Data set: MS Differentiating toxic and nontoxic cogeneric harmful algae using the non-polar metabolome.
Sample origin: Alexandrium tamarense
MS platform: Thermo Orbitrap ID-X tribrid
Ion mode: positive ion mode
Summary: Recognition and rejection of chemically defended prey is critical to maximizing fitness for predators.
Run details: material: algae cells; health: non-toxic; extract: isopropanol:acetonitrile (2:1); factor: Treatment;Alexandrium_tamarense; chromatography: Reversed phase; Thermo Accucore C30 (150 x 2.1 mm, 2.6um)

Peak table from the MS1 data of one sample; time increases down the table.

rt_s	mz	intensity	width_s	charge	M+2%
194	880.994	8.8e5	3	-	-
194	1116.668	8.8e5	3	-	-
194	728.567	8.5e5	4	-	-
194	866.309	6.2e5	3	-	-
194	865.321	1.1e6	4	-	-
194	879.978	1.1e6	3	-	-
194	1755.692	7.3e5	3	-	-
194	218.276	4.8e5	3	-	-
195	838.619	1.7e6	4	1	-
195	1766.182	1.5e6	3	1	85
196	578.499	2.8e6	4	1	-
196	377.284	4.9e5	3	-	-
197	1667.154	1.3e6	3	-	-
197	612.462	1.1e6	4	-	-
198	173.449	2.4e6	7	-	-
198	746.557	1.6e6	5	-	-
198	674.520	1.5e6	4	1	-
198	778.715	1.2e6	4	-	-
198	924.656	8.9e5	6	-	-
198	779.729	8.0e5	4	-	-
198	1851.303	6.3e5	8	-	-
198	674.548	5.7e5	4	-	-
198	193.268	4.8e5	3	-	-
198	368.389	2.4e6	4	1	-
198	766.503	1.1e6	4	-	-
198	388.358	9.6e5	3	-	-
198	617.518	9.0e5	3	-	-
198	653.441	8.9e5	3	-	-
198	771.561	4.9e5	10	-	-
199	173.448	2.1e6	3	-	-
199	810.528	9.1e5	6	-	-
199	620.509	4.5e5	3	-	-
199	844.630	2.6e6	3	1	-
199	616.515	1.2e6	4	-	-
199	333.242	8.4e5	2	-	-
199	830.615	8.1e5	2	-	-
200	607.436	1.9e6	4	1	-
200	855.594	1.8e6	4	1	-
200	740.546	1.6e6	5	1	-
200	716.567	1.6e6	4	1	-
